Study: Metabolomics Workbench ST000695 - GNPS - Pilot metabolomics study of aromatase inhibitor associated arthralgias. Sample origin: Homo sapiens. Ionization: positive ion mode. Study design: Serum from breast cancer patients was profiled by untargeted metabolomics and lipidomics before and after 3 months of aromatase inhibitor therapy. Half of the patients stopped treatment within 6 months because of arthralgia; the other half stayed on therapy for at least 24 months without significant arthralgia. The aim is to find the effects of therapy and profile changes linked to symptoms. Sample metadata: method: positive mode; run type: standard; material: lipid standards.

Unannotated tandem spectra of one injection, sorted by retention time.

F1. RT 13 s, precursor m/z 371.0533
371.0533 100
353.0400 32
334.8578 3
329.0160 38
329.0039 14
312.9671 11
311.1596 6
311.0239 3
311.0008 27
310.9863 6
310.9567 8
310.8646 3
308.9461 4
293.0104 21
292.8708 3
268.9476 3
268.2757 5
268.2623 5
267.0023 8
264.9469 3
252.9518 3
251.0050 8
250.9915 15
240.9815 5
232.9865 15
207.8976 5
195.0358 64
186.1023 9
184.8568 4
136.9327 6
129.0534 24
116.9677 29
111.0445 5
101.0715 3
71.0909 7
59.0631 49

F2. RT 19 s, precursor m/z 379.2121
362.2320 41
344.2213 13
326.2130 47
318.9919 6
318.9831 3
308.2058 13
276.9456 12
274.9930 17
274.9711 3
258.9488 16
258.9279 8
256.9909 10
256.9492 29
251.1870 11
233.1752 5
232.9471 7
214.9409 100
196.9297 7
172.9342 11
154.9242 3
149.0127 43
113.1280 3
95.0767 4

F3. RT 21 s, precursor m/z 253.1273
253.1261 21
236.1776 7
236.0862 3
235.1115 5
207.1170 4
195.0359 100
174.0755 4
134.9779 7
133.0846 5
116.9676 69
103.0415 4
88.9381 5
59.0628 40

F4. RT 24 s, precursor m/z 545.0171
545.0196 69
492.9426 14
485.0092 23
484.9335 13
463.1744 8
463.0109 36
410.9329 9
403.0113 24
402.9272 10
381.1301 6
381.1021 4
381.0840 31
381.0075 9
380.9547 7
328.9281 7
320.9992 26
320.9266 8
299.0920 8
299.0765 3
299.0065 100
268.9994 20
239.0013 28
217.0814 27
217.0122 4
186.9927 11
135.0012 35
104.9925 3

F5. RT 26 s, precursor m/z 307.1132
307.1147 100
289.1546 1
272.1615 3
269.0007 2
247.1393 2
247.1077 1
247.0800 3
246.9989 2
246.9175 4
225.1443 3
225.1117 19
225.0437 4
224.8776 2
213.0530 1
207.0963 3
194.1230 1
194.1141 1
186.9889 2
164.9256 11
160.0382 10
147.0473 2
129.0494 2
121.0326 1
104.9914 1
59.0644 1

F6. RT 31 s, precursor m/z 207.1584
191.0879 27
190.9972 80
189.0576 18
151.0967 16
133.0864 15
131.1133 15
131.1076 25
115.0539 7
73.0673 100
59.0511 10

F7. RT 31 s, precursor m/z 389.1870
389.1845 54
371.0632 4
371.0471 15
195.0347 100
152.9847 4
116.9693 25
107.0759 3
106.0744 17
105.0710 26

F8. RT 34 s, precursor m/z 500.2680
500.2621 52
483.3544 100
387.1908 28
387.1796 58
291.2276 4
281.1009 6
267.1196 9
175.1341 18
121.0632 7
117.0891 13
114.1063 6
114.0935 8
105.0697 19
100.1163 4
59.0518 16

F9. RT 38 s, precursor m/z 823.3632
823.3640 25
437.1927 100
409.1625 21

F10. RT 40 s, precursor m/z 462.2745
462.2741 100
445.2032 5
445.1296 3
429.0793 2
417.2183 45
416.2190 7
416.2035 4
341.0099 2
296.1213 2
295.1187 3
283.1393 2
282.1322 6
224.1087 2
147.0610 3
137.0853 3
136.0825 3
135.0773 6
121.0923 2
120.0902 14
119.0845 19

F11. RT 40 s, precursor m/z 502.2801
502.2776 100
485.3289 7
415.2103 15
405.3538 1
373.1801 2
319.8779 1
165.0903 1
135.0784 1
133.0839 1
119.0849 11
88.0768 19
70.0686 3

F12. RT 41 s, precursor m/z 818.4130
818.4119 18
432.2378 47
415.2110 100
404.2061 11
387.1799 23
281.1359 5
119.0860 8

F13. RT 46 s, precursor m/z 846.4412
846.4434 23
432.2409 42
415.2108 100
281.1392 7
119.0870 10

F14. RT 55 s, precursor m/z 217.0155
217.0187 100
173.0859 5
173.0756 8
157.0190 4
155.0709 36
133.9760 5
115.9622 8
111.1195 6
111.0496 3
98.9774 23
59.0687 1

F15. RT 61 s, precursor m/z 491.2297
431.1746 25
377.3179 25
59.0615 100

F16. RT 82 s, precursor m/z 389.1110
389.1089 4
371.0552 18
355.0711 4
299.0620 3
297.0841 11
281.0506 21
265.0187 4
225.0421 10
223.0638 32
207.0323 22
195.0362 100
149.0441 7
134.9791 6
116.9682 27

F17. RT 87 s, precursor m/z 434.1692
434.1691 100
399.3361 3
399.3202 3
389.1233 10
389.1022 6
381.3427 2
371.1081 3
297.0989 1
297.0800 8
297.0690 2
293.8790 1
281.0560 9
266.9921 6
225.0365 1
223.0643 19
207.0328 5
167.0577 3
149.0424 3
99.0459 1

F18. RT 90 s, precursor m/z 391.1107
391.1081 7
373.3222 4
373.0968 8
357.0703 5
356.3018 5
356.2098 4
328.2645 9
301.0568 3
299.0802 24
299.0670 5
286.2186 4
283.0493 36
282.0425 5
281.0468 12
279.1611 12
267.0145 7
227.0377 11
225.0610 39
224.0628 19
223.0636 31
214.9529 5
211.0045 4
209.0284 32
207.0943 9
207.0340 21
197.0408 4
195.0352 10
192.9880 4
169.0578 4
167.0588 4
167.0350 8
151.0403 4
149.0472 5
149.0231 100
71.0858 4
57.0741 6

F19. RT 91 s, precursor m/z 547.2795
547.2799 100
545.5089 1
530.3773 16
529.3677 1
528.6682 1
487.0129 1
486.3529 1
486.3264 1
427.0141 3
404.2322 3
403.2352 1
383.1497 1
336.2565 1
335.2645 1
292.2384 4
291.2330 1
248.2066 2
247.2023 1
177.1087 1
134.0882 1
133.0850 2
121.0674 1
119.0837 1
89.0596 1
59.0627 19

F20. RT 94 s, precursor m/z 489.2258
489.2260 100
369.1743 10
249.1113 7
229.0919 1
211.0639 4
195.0343 8
181.0560 3
119.0500 5
105.0697 28

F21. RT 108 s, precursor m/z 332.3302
332.3312 100
315.2534 1
315.2341 1
315.1819 1
315.1599 1
315.1171 1
284.2883 1
240.2683 11
223.0637 2
212.0573 1
207.0285 1
149.0589 11
149.0210 1
147.1143 1
105.0335 1
91.0556 8
58.0676 1

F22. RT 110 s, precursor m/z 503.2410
486.3438 11
443.2169 21
440.3284 10
406.3511 25
397.1547 10
369.1647 14
323.2165 22
249.1103 4
195.0370 40
133.0629 9
119.0872 100
105.0714 43
83.0558 5

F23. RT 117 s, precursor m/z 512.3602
512.3608 100
494.3510 4
327.2035 1
186.0777 11
185.0765 17
184.0732 35
124.9992 2

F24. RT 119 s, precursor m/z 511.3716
493.3507 11
185.0761 26
184.0735 100
124.9998 5
104.1074 4

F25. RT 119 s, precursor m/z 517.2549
517.2599 100
500.3497 10
500.0956 7
482.0909 2
477.2165 7
397.1660 4
388.0067 2
334.3067 10
307.1174 8
223.1566 5
133.0644 6
129.0568 5
119.0855 62
105.0690 7
59.0622 3

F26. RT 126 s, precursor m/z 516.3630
516.3620 100
457.2867 50
413.2613 3
104.1093 6
86.0964 2

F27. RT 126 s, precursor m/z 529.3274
529.3287 100
510.3669 1
499.7899 6
492.3400 12
492.2736 5
463.2216 1
451.2125 1
445.2205 1
445.2034 3
433.2699 2
433.2023 2
366.2082 1
335.2209 1
327.2888 2
284.2692 1
278.0490 1
260.9240 2
240.1012 2
180.9577 1
162.9464 2
104.1084 8
86.0983 1

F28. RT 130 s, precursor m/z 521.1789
521.1843 100
510.3540 24
492.3488 6
473.2679 10
195.0355 5
184.0748 6
104.1061 4
59.0630 57

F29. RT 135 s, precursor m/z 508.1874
508.1872 100
506.5767 2
506.5529 1
491.3129 2
491.2903 6
491.2566 4
490.3264 1
473.3348 2
463.1280 13
448.1150 1
445.1169 5
435.2222 3
429.0895 1
379.1653 3
371.0982 8
355.0663 4
341.0170 1
315.0892 1
299.0719 1
297.0823 10
281.0507 7
225.0448 2
223.0625 6
209.0111 1
207.0334 2
195.0340 3
177.1263 4
167.0634 1
149.0432 1

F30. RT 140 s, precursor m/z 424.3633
424.3659 82
407.3543 26
407.3306 57
407.2743 15
389.3085 12
389.2710 14
282.0412 9
279.1617 9
261.1436 12
239.1492 100
230.2585 6
195.0363 23
149.0219 27
133.0861 13
101.0598 26
89.0590 13

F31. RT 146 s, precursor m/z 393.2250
376.2674 27
376.2318 29
376.2087 26
375.2258 13
366.8752 10
358.0568 25
332.9917 10
332.9530 15
313.2740 10
291.9704 14
287.0942 18
279.1557 22
272.9395 9
235.2050 4
229.9245 8
212.9149 16
212.8583 12
198.9783 15
195.0339 30
194.9043 8
167.0330 7
150.0376 3
150.0238 10
149.0239 100
147.1217 3
125.0692 9
71.0874 16
59.0616 9

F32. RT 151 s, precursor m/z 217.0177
217.0180 100
200.1189 3
199.1044 3
175.9808 5
175.0208 1
173.0853 5
158.0120 5
157.9746 2
157.0200 2
155.0697 7
139.0746 1
137.0639 1
134.9588 1
133.9752 3
133.0750 1
129.0672 1
116.9871 1
115.9622 3
114.9161 1
111.0458 2
101.0561 1
98.9760 13
91.0605 1
89.0609 1
83.0525 2
69.0719 1
59.0649 2
57.9428 1
55.0569 2

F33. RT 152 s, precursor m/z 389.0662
389.0629 6
371.0540 20
195.0357 100
134.9773 4
116.9680 23

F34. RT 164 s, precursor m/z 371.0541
371.0551 100
355.0713 7
355.0507 8
329.0009 32
311.0142 8
311.0061 19
293.1713 15
293.0038 18
268.2670 66
259.1983 4
232.9906 17
232.9723 3
227.1275 7
195.0361 54
129.0567 5
116.9694 13
101.0615 4
59.0627 45

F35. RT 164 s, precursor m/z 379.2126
379.2093 16
362.2657 47
362.2520 65
344.2500 51
326.2421 22
326.2244 49
308.2174 54
280.2204 24
275.0011 10
272.9664 10
269.2159 10
258.9643 49
256.9985 5
256.9583 16
251.1987 42
233.1926 35
232.9608 21
230.9518 3
214.9535 71
196.9430 6
149.0222 100
119.0704 9
109.0995 8
76.0415 11
59.0628 8
57.0719 7
55.0602 3

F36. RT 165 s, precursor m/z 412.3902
412.3902 100
395.3879 7
395.2665 20
395.2435 2
377.3304 3
377.2447 3
371.1587 2
367.2686 3
353.9453 2
352.0399 13
310.9962 3
293.0032 6
292.9959 3
292.0241 3
232.9828 17
217.0204 3
195.0295 2
175.1299 5
153.1070 3
149.0643 2
149.0246 3
117.0905 3
115.0742 3
87.0466 8
59.0627 56

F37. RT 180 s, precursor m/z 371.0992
371.1013 73
355.0686 100
329.0086 13
310.9963 11
310.9231 4
310.3062 4
299.0675 4
292.9831 4
292.8744 4
285.0215 14
281.0486 15
268.9801 26
268.2710 8
268.2575 7
266.9977 69
250.9717 3
250.9646 4
195.0365 33
129.0533 5
116.9691 11
73.0487 15
59.0629 24

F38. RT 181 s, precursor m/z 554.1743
554.1740 19
537.1489 7
519.1376 4
371.1014 100
355.0700 71
299.0622 3
297.0821 6
285.0089 3
281.0515 20
266.9988 16
223.0636 25
207.0320 7

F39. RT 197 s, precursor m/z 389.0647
389.0651 7
371.0545 19
195.0358 100
134.9784 3
116.9681 23

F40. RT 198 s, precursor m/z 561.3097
561.3106 30
367.2810 10
217.0181 100
